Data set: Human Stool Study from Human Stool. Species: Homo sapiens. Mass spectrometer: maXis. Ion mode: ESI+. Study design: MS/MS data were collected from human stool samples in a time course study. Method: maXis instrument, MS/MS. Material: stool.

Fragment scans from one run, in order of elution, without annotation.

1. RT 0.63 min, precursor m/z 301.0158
peak 186.0900 / 999
peak 221.0592 / 615
peak 185.0822 / 505
peak 108.0688 / 288
peak 223.0558 / 227
peak 204.0320 / 216
peak 187.0925 / 138
peak 169.0632 / 111
peak 107.0609 / 106
peak 219.0447 / 70
peak 222.0603 / 69
peak 220.0444 / 45
peak 157.1316 / 40
peak 206.0316 / 40
peak 168.0553 / 37
peak 188.0948 / 34
peak 159.0759 / 34
peak 223.1026 / 31
peak 170.0690 / 30
peak 184.0748 / 28
peak 224.0552 / 25
peak 187.1422 / 24
peak 157.0806 / 23
peak 144.0690 / 21
peak 195.1212 / 21
peak 158.0754 / 21
peak 110.0692 / 20

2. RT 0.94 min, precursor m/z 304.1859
peak 159.1135 / 999
peak 186.0892 / 749
peak 223.0546 / 604
peak 185.0816 / 359
peak 145.0986 / 357
peak 187.0925 / 348
peak 108.0704 / 217
peak 206.0309 / 206
peak 110.0730 / 192
peak 132.1019 / 172
peak 169.0659 / 160
peak 185.1674 / 157
peak 110.0606 / 145
peak 160.1171 / 133
peak 159.0865 / 125
peak 173.0906 / 123
peak 224.0543 / 116
peak 133.1078 / 114
peak 120.0824 / 112
peak 204.0330 / 107
peak 201.0873 / 102
peak 276.1571 / 100
peak 157.1296 / 99
peak 113.0231 / 98
peak 113.0759 / 98
peak 149.0157 / 95
peak 221.0556 / 94
peak 115.0374 / 92
peak 123.0437 / 89
peak 203.1339 / 89
peak 207.0330 / 89
peak 183.1007 / 88
peak 185.1404 / 87
peak 158.0759 / 86
peak 189.0237 / 86
peak 114.1204 / 85

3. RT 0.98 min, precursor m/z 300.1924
peak 185.0819 / 999
peak 186.0898 / 990
peak 221.0588 / 496
peak 108.0690 / 327
peak 204.0350 / 162
peak 223.0556 / 149
peak 169.0649 / 114
peak 114.0652 / 96
peak 219.0435 / 88
peak 107.0604 / 88
peak 185.1620 / 85
peak 239.0948 / 73
peak 109.0694 / 70
peak 206.0251 / 68
peak 105.0684 / 65
peak 160.0845 / 65
peak 136.0760 / 63
peak 187.1033 / 61
peak 129.1013 / 54
peak 187.0308 / 52
peak 140.0860 / 50
peak 204.0775 / 50
peak 230.1565 / 50
peak 223.1157 / 49
peak 136.0154 / 47
peak 168.9743 / 46
peak 132.9657 / 45
peak 138.0574 / 45
peak 108.0001 / 44
peak 183.1069 / 44
peak 298.1251 / 44
peak 146.9874 / 43
peak 159.1134 / 43
peak 240.1061 / 43
peak 49.0380 / 42
peak 148.1338 / 42

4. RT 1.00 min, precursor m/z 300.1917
peak 186.0896 / 999
peak 185.0820 / 876
peak 221.0573 / 612
peak 108.0695 / 268
peak 204.0336 / 246
peak 136.0588 / 174
peak 219.0438 / 117
peak 223.0584 / 107
peak 187.0958 / 104
peak 169.0623 / 102
peak 116.0759 / 92
peak 184.0771 / 91
peak 205.0382 / 84
peak 120.0830 / 82
peak 253.1142 / 82
peak 170.0677 / 77
peak 159.0770 / 77
peak 220.0504 / 77
peak 107.0623 / 75
peak 180.0302 / 75
peak 177.0261 / 74
peak 195.0651 / 70
peak 149.1298 / 67
peak 229.1542 / 66
peak 243.1469 / 64
peak 134.9626 / 60
peak 221.1006 / 60
peak 145.1012 / 59
peak 222.0595 / 58
peak 217.9919 / 56
peak 125.0465 / 55
peak 216.0585 / 55
peak 130.9927 / 54
peak 126.0534 / 53
peak 153.0217 / 53
peak 210.0614 / 52

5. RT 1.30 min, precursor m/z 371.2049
peak 187.1085 / 999
peak 157.1344 / 371
peak 185.1599 / 360
peak 95.0854 / 198
peak 262.1140 / 191
peak 188.1107 / 175
peak 283.1483 / 173
peak 303.1744 / 171
peak 185.0998 / 169
peak 235.0802 / 169
peak 164.0880 / 164
peak 129.1052 / 158
peak 268.9972 / 156
peak 122.0969 / 142
peak 169.1036 / 142
peak 333.0639 / 139
peak 112.1184 / 135
peak 224.1264 / 133
peak 324.0886 / 133
peak 199.0433 / 131
peak 329.1828 / 131
peak 81.0004 / 129
peak 140.0037 / 129
peak 164.9165 / 129
peak 178.0883 / 127
peak 189.1303 / 125
peak 115.0801 / 123
peak 125.8972 / 123
peak 150.0647 / 121
peak 155.0248 / 121
peak 240.1368 / 121
peak 216.0644 / 119
peak 118.0696 / 117
peak 234.0757 / 117
peak 240.1758 / 117
peak 312.1346 / 117

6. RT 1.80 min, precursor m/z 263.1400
peak 120.0820 / 999
peak 103.0558 / 188
peak 93.0701 / 117
peak 94.9206 / 68
peak 238.9327 / 68
peak 237.1447 / 67
peak 200.1018 / 62
peak 219.1165 / 60
peak 151.0920 / 59
peak 163.0303 / 59
peak 164.9062 / 59
peak 213.9715 / 57
peak 132.0823 / 56
peak 155.9691 / 55
peak 130.1024 / 54
peak 225.9123 / 54
peak 121.0893 / 53
peak 132.9564 / 53
peak 137.0442 / 53
peak 173.9586 / 53
peak 183.0672 / 53
peak 104.0541 / 51
peak 161.1178 / 51
peak 118.0609 / 50
peak 182.9865 / 50
peak 194.0827 / 50
peak 158.0563 / 49
peak 224.9215 / 49
peak 164.9879 / 48
peak 195.0865 / 48
peak 214.0354 / 48
peak 158.0933 / 47
peak 188.1174 / 47
peak 165.1181 / 46
peak 204.0700 / 46
peak 182.1217 / 46

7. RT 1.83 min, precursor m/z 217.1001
peak 144.0799 / 999
peak 143.0722 / 165
peak 194.9463 / 149
peak 165.8701 / 124
peak 152.9677 / 119
peak 136.9314 / 116
peak 118.0675 / 115
peak 92.0286 / 103
peak 141.0594 / 98
peak 145.0865 / 97
peak 152.0619 / 94
peak 130.0670 / 91
peak 195.8815 / 91
peak 186.9176 / 88
peak 151.9883 / 86
peak 166.9316 / 86
peak 100.0783 / 85
peak 115.0588 / 85
peak 142.0811 / 85
peak 150.9926 / 85
peak 156.0835 / 85
peak 122.0113 / 82
peak 127.0485 / 82
peak 155.0620 / 82
peak 138.9778 / 81
peak 174.9012 / 79
peak 210.0212 / 79
peak 88.9523 / 78
peak 129.1046 / 78
peak 132.9543 / 78
peak 171.0504 / 76
peak 176.9327 / 76
peak 196.9485 / 75
peak 143.0304 / 73
peak 157.9665 / 72
peak 153.0316 / 70

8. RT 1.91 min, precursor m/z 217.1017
peak 144.0812 / 999
peak 145.0835 / 305
peak 127.0551 / 200
peak 130.0661 / 197
peak 143.0721 / 187
peak 113.9641 / 154
peak 115.0554 / 147
peak 169.1810 / 141
peak 147.0567 / 119
peak 97.9913 / 118
peak 118.0544 / 118
peak 188.0681 / 118
peak 117.0544 / 116
peak 142.0647 / 116
peak 144.0161 / 116
peak 128.0564 / 114
peak 176.9332 / 113
peak 209.1260 / 108
peak 185.9318 / 106
peak 130.9608 / 104
peak 142.0952 / 103
peak 167.9191 / 103
peak 155.0921 / 101
peak 124.0838 / 99
peak 199.1245 / 98
peak 51.9801 / 93
peak 138.0560 / 93
peak 170.0664 / 93
peak 186.9274 / 93
peak 173.1285 / 91
peak 146.9989 / 89
peak 169.0983 / 89
peak 136.0737 / 88
peak 109.1059 / 86
peak 117.9313 / 86
peak 174.0897 / 86

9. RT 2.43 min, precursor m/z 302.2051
peak 143.1177 / 999
peak 167.0786 / 252
peak 182.1031 / 246
peak 144.1221 / 229
peak 257.1367 / 219
peak 90.0354 / 200
peak 157.1083 / 184
peak 195.0916 / 181
peak 231.1703 / 177
peak 254.1160 / 177
peak 120.0816 / 173
peak 157.1318 / 173
peak 212.1467 / 173
peak 194.1096 / 169
peak 158.0940 / 167
peak 137.0803 / 156
peak 227.1122 / 154
peak 212.0425 / 152
peak 190.0144 / 150
peak 110.0707 / 148
peak 129.1037 / 148
peak 172.1232 / 148
peak 146.9725 / 146
peak 234.0665 / 146
peak 261.0019 / 146
peak 142.0835 / 142
peak 154.0908 / 142
peak 204.0807 / 142
peak 106.0385 / 140
peak 109.0998 / 140
peak 214.0967 / 140
peak 265.0975 / 140
peak 286.1230 / 140
peak 136.0774 / 138
peak 172.0789 / 136
peak 230.1433 / 136

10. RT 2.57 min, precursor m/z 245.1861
peak 197.0720 / 999
peak 215.0820 / 681
peak 198.0715 / 457
peak 170.0616 / 448
peak 146.1209 / 256
peak 132.0836 / 242
peak 142.0673 / 213
peak 179.0608 / 213
peak 199.0843 / 184
peak 180.0534 / 161
peak 216.0868 / 147
peak 243.0806 / 142
peak 143.0675 / 140
peak 225.0624 / 136
peak 96.0922 / 128
peak 167.0860 / 122
peak 130.0613 / 120
peak 172.0791 / 119
peak 129.0709 / 114
peak 215.1395 / 113
peak 120.0835 / 111
peak 196.0961 / 110
peak 128.0027 / 108
peak 137.0981 / 108
peak 189.1033 / 108
peak 209.0959 / 107
peak 103.0572 / 105
peak 174.1006 / 105
peak 160.9260 / 103
peak 199.0688 / 103
peak 123.9712 / 102
peak 181.1310 / 102
peak 126.0246 / 100
peak 196.1991 / 100
peak 169.0517 / 99
peak 127.0330 / 97

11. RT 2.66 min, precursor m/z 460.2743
peak 159.1135 / 999
peak 187.1068 / 573
peak 136.0765 / 380
peak 300.1885 / 289
peak 251.1012 / 256
peak 187.1502 / 240
peak 212.1034 / 227
peak 255.1467 / 221
peak 215.1398 / 216
peak 230.0882 / 216
peak 232.1547 / 214
peak 173.0626 / 205
peak 79.0163 / 192
peak 376.1542 / 192
peak 161.0972 / 186
peak 171.1130 / 184
peak 193.0599 / 179
peak 213.0453 / 173
peak 315.1236 / 173
peak 440.0114 / 170
peak 242.9286 / 166
peak 177.0927 / 164
peak 206.1162 / 164
peak 135.0529 / 162
peak 301.1086 / 162
peak 434.2182 / 162
peak 254.9775 / 157
peak 379.6745 / 157
peak 389.6978 / 155
peak 444.2579 / 155
peak 247.1635 / 153
peak 257.1340 / 153
peak 157.1308 / 151
peak 178.0330 / 151
peak 291.0829 / 151
peak 229.0856 / 149

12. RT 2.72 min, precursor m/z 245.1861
peak 197.0720 / 999
peak 215.0828 / 730
peak 170.0583 / 316
peak 198.0707 / 224
peak 169.0724 / 171
peak 109.8673 / 149
peak 179.0625 / 140
peak 152.0560 / 129
peak 183.0783 / 129
peak 215.7783 / 129
peak 93.9030 / 126
peak 129.1058 / 120
peak 148.0300 / 118
peak 182.0148 / 117
peak 102.0486 / 114
peak 171.0665 / 114
peak 154.0551 / 112
peak 189.0759 / 112
peak 131.0506 / 109
peak 115.9625 / 107
peak 141.0028 / 107
peak 180.0683 / 106
peak 91.0530 / 104
peak 144.0665 / 104
peak 98.0584 / 103
peak 107.0512 / 101
peak 118.0740 / 101
peak 131.0270 / 101
peak 141.0524 / 101
peak 155.0794 / 101
peak 65.0974 / 98
peak 141.0973 / 98
peak 159.0878 / 98
peak 117.0675 / 96
peak 132.9704 / 96
peak 199.0800 / 96

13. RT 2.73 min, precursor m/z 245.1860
peak 197.0719 / 999
peak 215.0824 / 468
peak 170.0604 / 393
peak 198.0754 / 327
peak 179.0597 / 250
peak 216.0861 / 232
peak 169.0722 / 164
peak 243.1704 / 143
peak 184.0721 / 136
peak 143.0852 / 134
peak 142.0663 / 131
peak 116.0759 / 128
peak 104.0563 / 126
peak 136.0766 / 126
peak 144.0894 / 123
peak 153.0416 / 123
peak 177.9879 / 120
peak 202.0875 / 118
peak 115.0568 / 116
peak 211.0972 / 116
peak 140.1097 / 113
peak 169.1245 / 111
peak 231.1110 / 110
peak 110.0705 / 106
peak 158.9250 / 106
peak 238.0889 / 106
peak 140.0885 / 105
peak 183.0487 / 105
peak 186.9799 / 105
peak 207.1306 / 105
peak 165.9952 / 103
peak 209.1264 / 103
peak 140.8141 / 101
peak 91.0531 / 100
peak 121.0779 / 100
peak 164.0729 / 100

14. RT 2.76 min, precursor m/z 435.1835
peak 435.1848 / 999
peak 361.1491 / 408
peak 433.1916 / 230
peak 362.1468 / 162
peak 266.1331 / 160
peak 275.1512 / 160
peak 136.0813 / 158
peak 120.0811 / 141
peak 173.1257 / 141
peak 395.2344 / 141
peak 203.1020 / 137
peak 187.1414 / 135
peak 104.0624 / 127
peak 244.1633 / 125
peak 293.1596 / 120
peak 287.1141 / 118
peak 300.1333 / 114
peak 341.1525 / 111
peak 129.1018 / 109
peak 224.0494 / 109
peak 249.1582 / 107
peak 313.0768 / 107
peak 339.2160 / 107
peak 334.1778 / 104
peak 157.1358 / 98
peak 285.1299 / 98
peak 115.1058 / 97
peak 322.8058 / 97
peak 113.0930 / 96
peak 187.1053 / 93
peak 286.1587 / 93
peak 313.1085 / 93
peak 363.1495 / 93
peak 220.0811 / 92
peak 252.0626 / 92
peak 205.0987 / 91

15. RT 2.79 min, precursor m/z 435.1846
peak 435.1855 / 999
peak 361.1472 / 448
peak 120.0814 / 169
peak 187.1450 / 142
peak 215.1336 / 139
peak 287.1115 / 129
peak 185.0579 / 126
peak 115.0876 / 123
peak 136.0775 / 119
peak 187.1051 / 119
peak 201.1207 / 107
peak 223.1071 / 105
peak 207.1107 / 102
peak 375.1798 / 102
peak 173.1682 / 92
peak 275.1584 / 92
peak 173.1248 / 89
peak 266.1170 / 88
peak 319.1593 / 88
peak 302.1514 / 86
peak 158.1003 / 85
peak 195.0865 / 83
peak 132.0713 / 82
peak 428.2145 / 81
peak 312.0509 / 79
peak 123.0677 / 76
peak 219.1511 / 75
peak 288.1144 / 74
peak 366.2206 / 73
peak 141.0525 / 72
peak 152.0621 / 72
peak 131.0870 / 71
peak 181.1444 / 71
peak 270.1400 / 71
peak 238.1259 / 69
peak 416.2035 / 68

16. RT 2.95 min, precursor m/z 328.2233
peak 215.1385 / 999
peak 136.0779 / 477
peak 129.1047 / 432
peak 120.0813 / 301
peak 200.0811 / 185
peak 210.1113 / 180
peak 110.0695 / 165
peak 169.1353 / 164
peak 175.0874 / 161
peak 146.0635 / 158
peak 198.1008 / 153
peak 101.0592 / 149
peak 197.1089 / 149
peak 91.0550 / 142
peak 166.0958 / 141
peak 185.1656 / 137
peak 275.1552 / 137
peak 182.1209 / 132
peak 216.1440 / 129
peak 152.1406 / 128
peak 183.1475 / 126
peak 187.1448 / 125
peak 183.1119 / 122
peak 119.0507 / 121
peak 216.1192 / 120
peak 137.0798 / 118
peak 175.1272 / 110
peak 214.1339 / 110
peak 229.0850 / 106
peak 140.0416 / 103
peak 198.1319 / 102
peak 237.0934 / 102
peak 252.1922 / 102
peak 167.0721 / 101
peak 148.0761 / 99
peak 174.0430 / 99

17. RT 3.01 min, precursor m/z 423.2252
peak 136.0762 / 999
peak 246.1241 / 610
peak 247.1097 / 510
peak 120.0827 / 361
peak 202.0868 / 270
peak 219.1101 / 256
peak 157.0993 / 235
peak 219.0739 / 226
peak 274.1183 / 225
peak 292.1353 / 217
peak 173.1252 / 206
peak 129.1037 / 203
peak 295.1695 / 194
peak 405.2231 / 184
peak 265.1273 / 175
peak 197.1243 / 173
peak 331.2162 / 170
peak 137.0786 / 164
peak 302.1136 / 164
peak 337.1754 / 163
peak 166.0831 / 158
peak 169.0665 / 156
peak 187.0835 / 152
peak 110.0732 / 142
peak 238.1292 / 142
peak 153.0654 / 138
peak 357.2135 / 133
peak 264.1295 / 127
peak 235.1313 / 125
peak 241.0336 / 125
peak 195.0784 / 122
peak 224.1211 / 122
peak 353.1826 / 122
peak 202.0378 / 121
peak 299.1359 / 121
peak 376.1741 / 121

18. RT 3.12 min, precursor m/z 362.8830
peak 136.0773 / 999
peak 129.1025 / 366
peak 173.1297 / 364
peak 120.0828 / 185
peak 217.1383 / 159
peak 303.1391 / 134
peak 268.1767 / 113
peak 181.0962 / 108
peak 137.0710 / 103
peak 338.1844 / 100
peak 223.1091 / 99
peak 226.1031 / 99
peak 227.0974 / 98
peak 185.1657 / 95
peak 169.1245 / 92
peak 175.1213 / 92
peak 110.0744 / 92
peak 141.1037 / 90
peak 192.1110 / 88
peak 257.1291 / 88
peak 115.0886 / 83
peak 156.1234 / 83
peak 277.1550 / 80
peak 209.1131 / 79
peak 69.0776 / 78
peak 110.0946 / 76
peak 320.3961 / 76
peak 111.0519 / 74
peak 195.0911 / 74
peak 299.1392 / 74
peak 346.3555 / 74
peak 219.1469 / 73
peak 213.0628 / 71
peak 233.0854 / 70
peak 247.1534 / 70
peak 264.1005 / 70

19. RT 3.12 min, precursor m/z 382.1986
peak 136.0780 / 999
peak 223.1068 / 830
peak 120.0811 / 793
peak 160.0767 / 429
peak 178.0867 / 332
peak 110.0701 / 221
peak 212.1395 / 201
peak 233.1649 / 199
peak 225.9974 / 190
peak 213.0889 / 183
peak 129.1034 / 170
peak 121.0816 / 158
peak 224.1109 / 158
peak 215.1354 / 153
peak 277.1228 / 143
peak 137.0779 / 142
peak 200.0948 / 132
peak 331.2106 / 124
peak 166.1315 / 122
peak 338.1076 / 118
peak 203.1059 / 117
peak 363.3200 / 115
peak 166.0857 / 114
peak 230.1203 / 114
peak 130.0641 / 113
peak 283.0826 / 111
peak 133.0599 / 109
peak 147.0522 / 109
peak 199.1125 / 109
peak 334.1339 / 109
peak 135.0704 / 106
peak 254.0820 / 104
peak 205.1006 / 103
peak 146.0961 / 102
peak 268.9813 / 102
peak 189.7763 / 100

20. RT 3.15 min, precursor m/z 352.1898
peak 120.0810 / 999
peak 136.0776 / 924
peak 159.1126 / 809
peak 152.0689 / 657
peak 130.0659 / 541
peak 163.0858 / 448
peak 281.1302 / 420
peak 129.1038 / 396
peak 110.0717 / 392
peak 293.1292 / 392
peak 150.0556 / 361
peak 249.1044 / 345
peak 225.0861 / 273
peak 253.1156 / 221
peak 182.0796 / 219
peak 114.0924 / 217
peak 207.1138 / 213
peak 134.0577 / 204
peak 137.0787 / 204
peak 155.1241 / 203
peak 181.1042 / 201
peak 119.0513 / 198
peak 167.0874 / 178
peak 280.1156 / 178
peak 166.0888 / 177
peak 310.1582 / 177
peak 160.1168 / 168
peak 147.1135 / 167
peak 161.0644 / 167
peak 250.1088 / 167
peak 201.1205 / 165
peak 132.0842 / 164
peak 157.1135 / 160
peak 251.1479 / 159
peak 208.1142 / 157
peak 262.1101 / 157

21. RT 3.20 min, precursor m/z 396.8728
peak 120.0819 / 999
peak 201.1252 / 390
peak 229.1548 / 386
peak 110.0728 / 347
peak 136.0768 / 303
peak 225.0997 / 288
peak 197.1049 / 224
peak 121.0830 / 197
peak 166.0605 / 195
peak 185.1599 / 195
peak 157.1358 / 194
peak 103.0559 / 183
peak 129.1019 / 158
peak 242.0929 / 156
peak 147.1124 / 154
peak 310.1176 / 151
peak 237.1220 / 148
peak 147.0811 / 141
peak 197.1663 / 139
peak 130.0859 / 137
peak 209.0869 / 136
peak 193.1024 / 135
peak 195.0900 / 131
peak 236.1124 / 129
peak 198.1255 / 127
peak 208.0757 / 127
peak 129.0695 / 123
peak 283.1361 / 120
peak 101.0711 / 119
peak 225.1662 / 116
peak 247.0791 / 116
peak 173.1293 / 115
peak 217.0978 / 115
peak 312.1806 / 112
peak 182.0836 / 110
peak 276.1681 / 109

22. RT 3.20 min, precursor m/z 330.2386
peak 173.1273 / 999
peak 171.1499 / 824
peak 185.1654 / 520
peak 120.0843 / 285
peak 129.1042 / 231
peak 128.1096 / 193
peak 136.0796 / 185
peak 186.1237 / 178
peak 137.0700 / 173
peak 174.1323 / 170
peak 211.1521 / 170
peak 199.1486 / 162
peak 140.0768 / 160
peak 112.0884 / 159
peak 157.0958 / 157
peak 178.0950 / 157
peak 255.1279 / 157
peak 132.1043 / 156
peak 172.1542 / 156
peak 167.1116 / 140
peak 110.0746 / 129
peak 231.1739 / 126
peak 213.1720 / 122
peak 247.1479 / 122
peak 153.0539 / 118
peak 166.0879 / 118
peak 246.1271 / 118
peak 187.1185 / 117
peak 151.0693 / 115
peak 167.0114 / 114
peak 188.1259 / 114
peak 248.1489 / 114
peak 310.1504 / 114
peak 136.1083 / 112
peak 98.0969 / 111
peak 140.9980 / 109

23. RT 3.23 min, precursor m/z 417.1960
peak 120.0824 / 999
peak 110.0716 / 751
peak 201.1241 / 458
peak 187.1457 / 402
peak 207.1129 / 402
peak 103.0564 / 328
peak 136.0758 / 304
peak 282.1166 / 284
peak 217.1576 / 275
peak 196.0755 / 250
peak 225.0977 / 248
peak 229.1539 / 248
peak 248.0866 / 246
peak 229.1181 / 243
peak 372.1714 / 241
peak 197.1042 / 237
peak 246.1024 / 223
peak 213.1301 / 221
peak 129.1025 / 219
peak 171.1508 / 210
peak 211.1168 / 208
peak 337.1543 / 206
peak 223.1498 / 201
peak 300.1211 / 194
peak 183.1125 / 186
peak 132.1021 / 181
peak 191.0904 / 177
peak 108.0562 / 176
peak 158.0948 / 176
peak 315.1398 / 176
peak 402.1568 / 172
peak 179.0931 / 168
peak 195.0888 / 166
peak 235.1088 / 166
peak 280.0998 / 166
peak 173.0932 / 165

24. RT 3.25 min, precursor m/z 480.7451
peak 215.1404 / 999
peak 129.1022 / 542
peak 159.0911 / 461
peak 132.0812 / 338
peak 170.0598 / 327
peak 479.2144 / 327
peak 171.1138 / 305
peak 136.0754 / 302
peak 187.0848 / 301
peak 298.1562 / 263
peak 230.1282 / 237
peak 258.1257 / 180
peak 315.1803 / 178
peak 156.0841 / 143
peak 120.0819 / 134
peak 169.1386 / 131
peak 444.2092 / 123
peak 169.0756 / 121
peak 182.1278 / 121
peak 185.0956 / 118
peak 461.2302 / 115
peak 290.1020 / 111
peak 141.0625 / 110
peak 223.1074 / 103
peak 216.1414 / 99
peak 222.1266 / 98
peak 405.1787 / 95
peak 157.0604 / 94
peak 256.0946 / 93
peak 272.0858 / 92
peak 110.0722 / 92
peak 168.0834 / 92
peak 471.2202 / 92
peak 153.1040 / 91
peak 208.1118 / 90
peak 384.1953 / 88

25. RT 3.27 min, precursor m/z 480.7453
peak 215.1394 / 999
peak 230.1300 / 583
peak 159.0919 / 539
peak 187.0837 / 426
peak 171.1145 / 377
peak 129.1036 / 363
peak 136.0762 / 276
peak 132.0807 / 263
peak 130.0691 / 245
peak 258.1277 / 232
peak 170.0595 / 207
peak 479.2167 / 206
peak 279.1366 / 185
peak 457.2591 / 169
peak 120.0813 / 168
peak 223.1059 / 168
peak 216.1437 / 166
peak 158.0851 / 164
peak 169.1348 / 162
peak 256.0909 / 160
peak 110.0745 / 142
peak 261.1238 / 137
peak 157.0602 / 136
peak 188.0747 / 136
peak 141.0674 / 135
peak 237.1151 / 133
peak 306.1073 / 133
peak 272.1437 / 132
peak 173.1271 / 130
peak 99.0576 / 126
peak 103.0554 / 124
peak 355.1579 / 124
peak 422.2301 / 124
peak 400.2434 / 123
peak 439.2502 / 123
peak 213.0877 / 122

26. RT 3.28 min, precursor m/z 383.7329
peak 110.0715 / 999
peak 215.1422 / 630
peak 229.1566 / 548
peak 120.0829 / 500
peak 136.0759 / 422
peak 112.0896 / 377
peak 255.1094 / 321
peak 115.0871 / 305
peak 119.0539 / 303
peak 382.1871 / 297
peak 138.0956 / 268
peak 143.1204 / 255
peak 235.1471 / 243
peak 227.1080 / 229
peak 129.1020 / 227
peak 178.1345 / 225
peak 298.1764 / 214
peak 324.1532 / 208
peak 182.0820 / 194
peak 150.0573 / 189
peak 201.1265 / 175
peak 234.1175 / 175
peak 86.1130 / 165
peak 203.1389 / 165
peak 207.1191 / 161
peak 258.1572 / 159
peak 233.1559 / 157
peak 253.1659 / 157
peak 165.0628 / 155
peak 166.0833 / 155
peak 198.1248 / 155
peak 263.1212 / 155
peak 328.1607 / 152
peak 176.0713 / 150
peak 188.1347 / 150
peak 267.1758 / 150

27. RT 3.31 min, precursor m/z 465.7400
peak 215.1401 / 999
peak 129.1033 / 536
peak 120.0803 / 262
peak 230.1292 / 239
peak 187.0852 / 230
peak 159.0923 / 199
peak 157.0972 / 160
peak 302.1336 / 155
peak 185.1029 / 153
peak 132.0808 / 152
peak 315.1718 / 133
peak 441.2065 / 128
peak 166.0911 / 123
peak 396.1546 / 117
peak 171.1201 / 114
peak 221.1015 / 114
peak 313.1107 / 114
peak 139.0816 / 112
peak 169.0945 / 111
peak 216.1423 / 109
peak 219.1008 / 109
peak 210.1245 / 107
peak 359.1089 / 107
peak 197.1300 / 106
peak 235.1201 / 106
peak 244.0858 / 105
peak 225.1404 / 104
peak 130.0652 / 103
peak 169.0725 / 101
peak 211.1528 / 101
peak 253.1672 / 101
peak 188.1075 / 100
peak 156.0824 / 98
peak 173.0065 / 98
peak 203.1018 / 98
peak 228.1779 / 98

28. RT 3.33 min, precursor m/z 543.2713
peak 279.1349 / 999
peak 110.0724 / 328
peak 336.2057 / 296
peak 280.1354 / 254
peak 439.1564 / 232
peak 324.1351 / 202
peak 195.0864 / 190
peak 510.1997 / 187
peak 313.1881 / 120
peak 306.1229 / 118
peak 157.1330 / 111
peak 185.1283 / 106
peak 302.0999 / 106
peak 337.2040 / 100
peak 120.0830 / 89
peak 476.2158 / 83
peak 265.1241 / 82
peak 383.1619 / 78
peak 440.1620 / 78
peak 137.0868 / 77
peak 326.1707 / 77
peak 186.0866 / 74
peak 244.0990 / 74
peak 512.1966 / 70
peak 129.1102 / 69
peak 343.2093 / 69
peak 245.1155 / 69
peak 504.2692 / 67
peak 136.0742 / 66
peak 231.0933 / 65
peak 329.1493 / 65
peak 522.2711 / 65
peak 229.1568 / 65
peak 220.1102 / 63
peak 256.1339 / 62
peak 296.1293 / 62

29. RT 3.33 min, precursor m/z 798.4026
peak 466.2328 / 999
peak 187.1082 / 961
peak 484.2400 / 880
peak 383.1922 / 573
peak 355.1997 / 485
peak 594.2891 / 336
peak 612.2961 / 317
peak 297.1598 / 278
peak 230.1145 / 270
peak 485.2439 / 264
peak 501.2701 / 260
peak 197.1299 / 216
peak 483.2593 / 214
peak 315.1690 / 172
peak 356.1951 / 162
peak 416.2239 / 159
peak 467.2333 / 157
peak 268.1690 / 151
peak 209.0946 / 148
peak 486.2541 / 148
peak 595.3082 / 148
peak 456.2389 / 144
peak 188.1127 / 137
peak 484.2885 / 136
peak 136.0786 / 135
peak 270.1117 / 132
peak 468.2380 / 131
peak 298.1443 / 128
peak 763.3584 / 116
peak 613.2918 / 114
peak 310.1234 / 110
peak 495.3783 / 109
peak 350.6649 / 106
peak 380.2337 / 106
peak 536.1017 / 105
peak 481.2654 / 104

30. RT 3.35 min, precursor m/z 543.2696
peak 279.1348 / 999
peak 110.0723 / 315
peak 336.2049 / 278
peak 439.1582 / 196
peak 280.1391 / 195
peak 195.0889 / 173
peak 324.1296 / 150
peak 510.1941 / 128
peak 237.1356 / 118
peak 199.1787 / 99
peak 522.2663 / 99
peak 482.1971 / 87
peak 393.2253 / 86
peak 214.1571 / 79
peak 182.0802 / 71
peak 318.1946 / 64
peak 302.0977 / 63
peak 440.1711 / 63
peak 167.0945 / 62
peak 129.1030 / 60
peak 187.1092 / 58
peak 322.1515 / 53
peak 476.2162 / 53
peak 122.0716 / 52
peak 345.1495 / 51
peak 421.1422 / 49
peak 157.1348 / 48
peak 166.0624 / 48
peak 187.0764 / 46
peak 229.1238 / 46
peak 136.0775 / 45
peak 215.0991 / 44
peak 171.1119 / 44
peak 294.1580 / 43
peak 365.2366 / 43
peak 389.1770 / 42

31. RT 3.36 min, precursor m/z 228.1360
peak 181.0766 / 999
peak 199.0873 / 493
peak 154.0660 / 382
peak 182.0789 / 201
peak 155.0677 / 116
peak 200.0896 / 100
peak 180.0693 / 40
peak 130.0659 / 36
peak 127.0548 / 35
peak 153.0572 / 34
peak 209.0730 / 28
peak 201.0900 / 23
peak 179.0634 / 22
peak 118.0604 / 21
peak 183.0861 / 21
peak 128.0549 / 20

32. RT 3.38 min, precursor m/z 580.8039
peak 217.1360 / 999
peak 172.1160 / 590
peak 229.1572 / 410
peak 129.1038 / 387
peak 245.1350 / 246
peak 354.1393 / 240
peak 230.1492 / 225
peak 229.1181 / 223
peak 327.1687 / 172
peak 341.2076 / 166
peak 171.1138 / 162
peak 216.0983 / 160
peak 199.1100 / 158
peak 263.1373 / 158
peak 310.1465 / 158
peak 201.1229 / 156
peak 299.1713 / 155
peak 274.1138 / 154
peak 444.2835 / 149
peak 219.1334 / 146
peak 294.1651 / 145
peak 113.0700 / 144
peak 293.1671 / 142
peak 332.2059 / 141
peak 344.1565 / 141
peak 251.1521 / 140
peak 258.1132 / 140
peak 173.1258 / 138
peak 205.0923 / 138
peak 316.1833 / 138
peak 187.1462 / 137
peak 104.0531 / 135
peak 120.0837 / 135
peak 212.0968 / 135
peak 246.1258 / 135
peak 129.0659 / 133

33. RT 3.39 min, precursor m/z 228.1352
peak 181.0767 / 999
peak 199.0878 / 524
peak 154.0664 / 369
peak 182.0784 / 177
peak 155.0658 / 115
peak 200.0895 / 109
peak 180.0680 / 69
peak 127.0546 / 54
peak 153.0597 / 43
peak 126.0540 / 37
peak 179.0616 / 36
peak 146.0598 / 29
peak 181.9509 / 26
peak 183.0826 / 25
peak 210.0753 / 25
peak 145.0655 / 23
peak 115.9607 / 21

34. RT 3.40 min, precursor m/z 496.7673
peak 203.1184 / 999
peak 120.0822 / 982
peak 186.1240 / 651
peak 217.1196 / 583
peak 129.1037 / 559
peak 251.1210 / 314
peak 158.0980 / 244
peak 187.1141 / 232
peak 382.2062 / 190
peak 257.1985 / 160
peak 212.1017 / 146
peak 285.1914 / 143
peak 267.1838 / 143
peak 136.0766 / 142
peak 354.2088 / 132
peak 237.1245 / 123
peak 283.1356 / 123
peak 210.1637 / 119
peak 279.1193 / 119
peak 103.0544 / 117
peak 204.1200 / 117
peak 206.1018 / 117
peak 313.1523 / 117
peak 453.2794 / 112
peak 199.1468 / 108
peak 252.1237 / 107
peak 384.2632 / 103
peak 495.2057 / 101
peak 199.1082 / 101
peak 255.0969 / 99
peak 128.1093 / 98
peak 186.1576 / 97
peak 185.1662 / 94
peak 218.1178 / 94
peak 130.1081 / 94
peak 181.1381 / 89

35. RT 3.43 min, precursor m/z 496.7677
peak 120.0824 / 999
peak 203.1187 / 996
peak 217.1185 / 820
peak 129.1034 / 735
peak 186.1246 / 566
peak 251.1225 / 519
peak 267.1825 / 229
peak 317.1628 / 219
peak 187.1080 / 199
peak 218.1201 / 194
peak 416.2367 / 194
peak 204.1197 / 168
peak 244.1312 / 168
peak 285.1911 / 168
peak 158.0974 / 165
peak 147.0771 / 141
peak 384.2628 / 139
peak 255.0959 / 136
peak 453.2778 / 136
peak 206.1026 / 128
peak 213.1596 / 128
peak 187.1344 / 126
peak 210.1643 / 116
peak 279.1181 / 115
peak 121.0841 / 115
peak 296.1284 / 113
peak 331.1117 / 112
peak 398.2259 / 112
peak 136.0756 / 111
peak 130.0522 / 109
peak 237.1195 / 109
peak 257.1980 / 107
peak 139.0856 / 106
peak 494.2351 / 105
peak 481.2797 / 101
peak 159.1015 / 100

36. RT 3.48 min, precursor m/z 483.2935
peak 215.1398 / 999
peak 326.1453 / 704
peak 129.1034 / 671
peak 212.1036 / 619
peak 136.0777 / 597
peak 120.0817 / 490
peak 391.2361 / 400
peak 309.1219 / 391
peak 326.2158 / 382
peak 157.1340 / 365
peak 242.1852 / 361
peak 325.1556 / 361
peak 185.1107 / 343
peak 343.2293 / 337
peak 200.1433 / 334
peak 201.0958 / 334
peak 229.0930 / 328
peak 464.2202 / 284
peak 181.0956 / 282
peak 169.0998 / 280
peak 263.1289 / 275
peak 110.0703 / 264
peak 230.1568 / 264
peak 228.1324 / 258
peak 395.2117 / 258
peak 197.1361 / 256
peak 254.1551 / 254
peak 113.0707 / 251
peak 104.0566 / 249
peak 126.0555 / 234
peak 235.1125 / 230
peak 301.1101 / 230
peak 327.1523 / 227
peak 175.1227 / 225
peak 201.1268 / 223
peak 263.0943 / 223

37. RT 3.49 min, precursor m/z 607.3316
peak 173.1272 / 999
peak 201.1229 / 889
peak 215.1374 / 569
peak 270.1436 / 525
peak 233.1527 / 476
peak 258.1093 / 436
peak 284.1623 / 388
peak 260.0923 / 384
peak 279.1361 / 318
peak 183.1131 / 314
peak 357.1765 / 311
peak 520.2581 / 310
peak 240.0939 / 295
peak 120.0821 / 280
peak 373.1734 / 276
peak 202.1267 / 270
peak 189.0927 / 255
peak 389.2106 / 251
peak 258.1441 / 239
peak 329.1853 / 239
peak 242.1430 / 235
peak 288.1570 / 235
peak 407.2181 / 226
peak 129.1005 / 216
peak 227.0961 / 216
peak 101.0693 / 214
peak 327.1649 / 214
peak 279.1711 / 208
peak 379.1567 / 208
peak 121.0826 / 195
peak 161.0953 / 195
peak 136.0764 / 193
peak 174.1345 / 193
peak 203.1412 / 193
peak 205.1072 / 193
peak 320.1857 / 193

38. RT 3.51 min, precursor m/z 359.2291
peak 200.1410 / 999
peak 155.1191 / 748
peak 183.1149 / 579
peak 141.1026 / 353
peak 120.0832 / 335
peak 138.0928 / 274
peak 201.1237 / 214
peak 325.1797 / 182
peak 166.0853 / 172
peak 213.1236 / 153
peak 159.0925 / 146
peak 137.0611 / 133
peak 263.1346 / 132
peak 184.1175 / 130
peak 217.1331 / 125
peak 129.1009 / 119
peak 116.0726 / 112
peak 212.0922 / 112
peak 215.1416 / 112
peak 182.1537 / 109
peak 199.1844 / 105
peak 229.1613 / 101
peak 157.1039 / 99
peak 132.1041 / 96
peak 181.1300 / 96
peak 138.0620 / 91
peak 132.0824 / 90
peak 203.1014 / 90
peak 175.1052 / 89
peak 335.0926 / 86
peak 189.0901 / 85
peak 241.1257 / 85
peak 199.0713 / 83
peak 187.0813 / 81
peak 228.0859 / 81
peak 96.0866 / 80

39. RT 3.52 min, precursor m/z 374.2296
peak 215.1400 / 999
peak 197.1287 / 759
peak 242.1501 / 657
peak 170.1178 / 449
peak 243.1363 / 348
peak 196.1461 / 305
peak 132.1029 / 269
peak 102.0562 / 252
peak 110.0732 / 240
peak 129.0619 / 211
peak 198.1318 / 199
peak 153.1074 / 184
peak 312.2075 / 184
peak 136.0782 / 182
peak 131.1189 / 181
peak 155.0824 / 178
peak 299.1387 / 168
peak 120.0822 / 163
peak 225.1253 / 159
peak 260.1639 / 159
peak 207.0471 / 151
peak 246.0966 / 150
peak 141.0697 / 149
peak 208.0982 / 145
peak 177.0985 / 141
peak 178.1000 / 141
peak 201.1211 / 141
peak 253.1596 / 140
peak 116.0734 / 137
peak 129.1026 / 137
peak 181.0967 / 137
peak 130.0633 / 136
peak 121.0804 / 134
peak 268.1628 / 130
peak 318.1523 / 129
peak 225.0981 / 128

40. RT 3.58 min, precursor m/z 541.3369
peak 229.1555 / 999
peak 101.0721 / 293
peak 110.0709 / 204
peak 136.0775 / 198
peak 157.1347 / 167
peak 185.1264 / 165
peak 285.1952 / 159
peak 239.1142 / 147
peak 230.1580 / 143
peak 156.0113 / 138
peak 183.1100 / 137
peak 132.1025 / 136
peak 228.1362 / 134
peak 209.0930 / 130
peak 230.1084 / 127
peak 370.1670 / 126
peak 202.1548 / 124
peak 120.0834 / 122
peak 157.1014 / 118
peak 183.1504 / 116
peak 196.1048 / 116
peak 257.1327 / 116
peak 418.2074 / 115
peak 229.1170 / 111
peak 242.1535 / 111
peak 265.1521 / 107
peak 177.1013 / 105
peak 129.1013 / 103
peak 143.1141 / 98
peak 158.1357 / 97
peak 538.8987 / 97
peak 200.1388 / 96
peak 197.1287 / 95
peak 199.1754 / 95
peak 235.1433 / 94
peak 471.2144 / 92
